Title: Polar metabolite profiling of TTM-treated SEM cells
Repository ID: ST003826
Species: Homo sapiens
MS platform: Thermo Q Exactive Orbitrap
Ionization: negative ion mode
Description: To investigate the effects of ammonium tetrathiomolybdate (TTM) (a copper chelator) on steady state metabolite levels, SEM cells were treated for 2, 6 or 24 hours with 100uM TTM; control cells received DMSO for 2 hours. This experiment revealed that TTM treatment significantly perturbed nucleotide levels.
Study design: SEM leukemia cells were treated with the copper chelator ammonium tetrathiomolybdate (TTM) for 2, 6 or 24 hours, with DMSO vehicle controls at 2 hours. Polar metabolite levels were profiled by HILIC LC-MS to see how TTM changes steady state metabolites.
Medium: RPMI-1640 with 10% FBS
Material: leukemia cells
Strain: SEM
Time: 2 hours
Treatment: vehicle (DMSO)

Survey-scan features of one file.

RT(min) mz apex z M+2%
5.10 214.009 1.3e6 - -
5.12 126.968 2.9e6 - -
5.14 726.995 2.1e6 - -
5.14 823.913 1.4e6 - -
5.18 121.029 1.2e6 - -
5.18 82.996 9.3e5 - -
5.18 245.030 8.5e5 - -
5.20 137.104 3.4e6 - -
5.21 171.004 3.8e6 - -
5.21 255.232 2.1e6 - -
5.21 459.910 1.2e6 - -
5.21 315.036 9.5e5 - -
5.23 157.061 1.0e6 - -
5.25 148.994 3.8e6 - -
5.25 226.008 1.1e6 - -
5.27 172.024 3.3e6 - -
5.27 145.014 1.9e6 - -
5.27 429.935 1.7e6 - -
5.27 394.908 1.6e6 - -
5.27 170.001 8.8e5 - -
5.27 153.006 8.3e5 - -
5.29 135.030 1.5e6 - -
5.29 117.019 1.1e6 - -
5.31 338.957 3.7e6 - -
5.31 194.011 1.1e6 - -
5.31 105.019 1.0e6 - -
5.31 116.035 7.5e5 - -
5.33 566.976 1.5e6 - -
5.33 283.264 7.8e5 - -
5.35 394.915 2.2e6 - -
5.37 166.054 2.0e6 - -
5.37 154.003 1.6e6 - -
5.39 100.040 9.9e5 - -
5.39 141.985 7.4e5 - -
5.41 270.061 1.9e6 - -
5.43 494.889 1.5e6 - -
5.43 157.123 1.2e6 - -
5.44 345.001 1.3e6 - -
5.44 205.974 1.2e6 - -
5.44 140.990 1.1e6 - -
5.44 382.948 1.1e6 - -
5.44 310.977 9.2e5 - -
5.44 76.970 5.9e5 - -
5.46 244.007 1.0e6 - -
5.48 795.938 2.2e6 - -
5.48 138.990 1.4e6 - -
5.48 198.001 1.4e6 - -
5.50 98.024 2.8e6 - -
5.50 234.984 1.8e6 - -
5.50 159.985 1.0e6 - -
5.54 212.017 1.2e6 - -
5.54 121.029 9.2e5 - -
5.56 277.989 3.7e6 - -
5.56 260.968 1.6e6 - -
5.58 149.045 1.6e6 - -
5.58 200.013 1.5e6 - -
5.58 178.987 1.2e6 - -
5.58 188.983 1.0e6 - -
5.58 394.900 1.0e6 - -
5.58 119.035 9.8e5 - -
5.58 125.024 7.0e5 - -
5.60 101.024 3.6e6 - -
5.60 257.999 2.7e6 - -
5.62 394.922 3.3e6 - -
5.62 73.029 1.2e6 - -
5.64 117.019 9.8e5 - -
5.66 791.015 1.9e6 - -
5.66 228.996 1.2e6 - -
5.68 131.035 8.7e5 - -
5.71 156.001 1.3e6 - -
5.71 219.175 7.9e5 - -
5.73 207.982 1.2e6 - -
5.75 225.996 9.4e5 - -
5.75 123.008 9.3e5 - -
5.77 186.956 1.0e6 - -
5.79 154.014 1.9e6 - -
5.83 823.914 1.5e6 1 -
5.85 125.024 5.8e5 - -
5.87 154.995 1.2e6 - -
5.87 119.035 1.1e6 - -
5.87 494.888 6.2e5 - -
5.89 395.014 2.2e6 - -
5.89 458.908 2.0e6 - -
5.89 429.935 1.6e6 - -
5.89 372.957 6.9e5 - -
5.89 98.993 5.6e5 - -
5.91 822.910 3.7e6 - -
5.91 321.063 1.9e6 - -
5.91 396.933 1.7e6 - -
5.91 394.907 1.6e6 - -
5.91 382.948 8.4e5 - -
5.91 126.986 7.5e5 - -
5.91 828.894 7.3e5 - -
5.92 177.040 8.8e5 - -
5.96 138.002 9.2e5 - -
5.96 154.057 8.4e5 - -
5.96 277.008 7.7e5 - -
5.96 155.035 7.2e5 - -
5.98 395.940 1.8e6 - -
5.98 145.014 1.7e6 - -
